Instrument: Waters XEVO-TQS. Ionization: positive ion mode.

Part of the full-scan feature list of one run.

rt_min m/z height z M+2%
1.16 305.564 4.0e7 - -
1.16 240.202 3.5e7 - -
1.16 240.074 3.3e7 - -
1.16 240.330 3.2e7 - -
1.16 240.394 3.2e7 - -
1.16 240.138 3.1e7 - -
1.16 240.266 3.1e7 - -
1.16 240.458 2.8e7 - -
1.16 239.946 2.7e7 - -
1.16 305.628 2.6e7 - -
1.16 303.644 2.6e7 - -
1.16 240.522 2.4e7 - -
1.16 239.882 2.4e7 - -
1.21 359.658 1.1e8 - -
1.21 313.246 7.2e7 - -
1.21 313.374 7.1e7 - -
1.21 313.310 7.0e7 - -
1.21 305.180 6.7e7 - -
1.21 312.990 6.5e7 - -
1.21 304.988 5.7e7 - -
1.21 311.198 4.3e7 - -
1.21 311.262 4.1e7 - -
1.21 311.005 3.9e7 - -
1.21 311.133 3.8e7 - -
1.21 311.326 3.8e7 - -
1.21 311.390 3.8e7 - -
1.21 310.941 3.4e7 - -
1.21 311.454 3.3e7 - -
1.21 310.877 3.2e7 - -
1.21 310.813 2.6e7 - -
1.27 313.118 7.5e7 - -
1.27 313.182 7.3e7 - -
1.27 313.054 6.9e7 - -
1.32 514.569 1.3e8 - -
1.32 514.057 1.3e8 - -
1.32 486.532 1.3e8 - -
1.37 513.929 1.3e8 - -
1.37 458.879 9.6e7 - -
1.42 457.919 1.3e8 - -
1.42 458.047 1.3e8 - -
